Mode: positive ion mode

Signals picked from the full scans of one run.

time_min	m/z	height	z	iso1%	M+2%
15.97	495.473	1.3e1	-	-	-
15.97	570.606	1.1e1	-	-	-
15.97	602.564	3.3e1	-	-	-
15.97	223.994	3.0e1	-	-	-
15.97	647.625	2.4e1	-	-	-
15.97	534.504	2.4e1	-	-	-
15.97	103.963	1.7e1	-	-	-
15.97	614.569	1.6e1	-	-	-
15.97	555.563	1.5e1	-	-	-
15.98	562.545	3.7e1	-	-	-
15.98	610.631	3.3e1	-	-	-
15.98	560.517	3.2e1	-	-	-
15.98	406.332	3.1e1	-	-	-
15.98	650.659	2.8e1	-	-	-
15.98	284.188	2.5e1	-	-	-
15.98	700.697	1.7e1	-	-	-
15.98	149.028	8.6e0	-	-	-
15.99	243.888	4.5e1	-	-	-
15.99	648.651	3.4e1	-	-	-
15.99	593.585	2.9e1	-	-	-
15.99	506.485	1.3e1	-	-	-
15.99	254.248	1.2e1	-	-	-
16.00	594.601	4.2e1	-	-	-
16.00	636.649	3.8e1	-	-	-
16.00	638.667	2.8e1	-	-	-
16.00	641.605	2.5e1	-	-	-
16.01	596.626	3.1e1	-	-	-
16.01	536.517	2.9e1	-	-	-
16.01	498.506	2.3e1	-	-	-
16.01	284.914	2.1e1	-	-	-
16.01	193.160	1.3e1	-	-	-
16.02	568.589	3.9e1	-	-	-
16.02	537.529	2.2e1	-	-	-
16.02	512.525	2.1e1	-	-	-
16.02	586.533	1.9e1	-	-	-
16.02	547.505	1.4e1	-	-	-
16.02	466.424	1.2e1	-	-	-
16.03	605.588	3.3e1	-	-	-
16.03	562.533	3.3e1	-	-	-
16.03	642.602	3.0e1	-	-	-
16.03	526.529	2.2e1	-	-	-
16.03	628.579	1.9e1	-	-	-
16.03	112.089	1.2e1	-	-	-
16.03	582.601	4.1e1	-	-	-
16.03	311.442	3.0e1	-	-	-
16.03	927.258	2.1e1	-	-	-
16.03	665.670	1.8e1	-	-	-
16.03	136.025	1.4e1	-	-	-
16.04	580.585	4.8e1	-	-	-
16.04	604.585	4.3e1	-	-	-
16.04	632.617	3.6e1	1	53	-
16.04	140.999	3.0e1	-	-	-
16.04	621.623	2.9e1	-	-	-
16.04	548.522	2.7e1	-	-	-
16.04	565.553	2.2e1	-	-	-
16.04	575.543	2.0e1	-	-	-
16.04	649.652	1.9e1	-	-	-
16.04	663.480	7.2e0	-	-	-
16.05	101.510	1.6e1	-	-	-
16.06	608.601	3.8e1	-	-	-
16.06	146.984	2.9e1	-	-	-
16.06	443.360	1.1e1	-	-	-
16.06	484.489	1.1e1	-	-	-
16.06	110.018	1.0e1	-	-	-
16.06	724.690	1.0e1	-	-	-
16.07	590.573	4.7e1	-	-	-
16.07	646.631	3.2e1	-	-	-
16.07	611.632	2.2e1	-	-	-
16.07	547.490	1.3e1	-	-	-
16.08	592.577	4.1e1	-	-	-
16.08	538.541	4.1e1	-	-	-
16.08	522.511	2.9e1	-	-	-
16.08	560.516	2.3e1	-	-	-
16.08	623.650	2.1e1	-	-	-
16.08	569.583	2.0e1	-	-	-
16.08	704.715	1.8e1	-	-	-
16.08	480.450	1.4e1	-	-	-
16.08	511.512	1.4e1	-	-	-
16.08	579.574	2.3e1	-	-	-
16.08	537.521	1.7e1	-	-	-
16.08	496.486	1.5e1	-	-	-
16.09	658.631	2.9e1	-	-	-
16.09	676.686	2.4e1	-	-	-
16.09	603.564	2.3e1	-	-	-
16.09	674.652	2.2e1	-	-	-
16.09	391.286	1.5e1	-	-	-
16.09	728.726	1.2e1	-	-	-
16.09	138.978	1.1e1	-	-	-
16.09	707.707	1.0e1	-	-	-
16.10	243.891	3.9e1	-	-	-
16.10	596.622	3.7e1	-	-	-
16.10	536.528	2.7e1	-	-	-
16.10	644.612	2.1e1	-	-	-
16.10	339.353	1.9e1	-	-	-
16.10	721.580	7.1e0	-	-	-
16.11	590.579	4.5e1	-	-	-
16.11	146.985	3.5e1	-	-	-
16.11	633.635	2.0e1	-	-	-
16.11	546.514	1.8e1	-	-	-
16.11	558.509	1.4e1	-	-	-
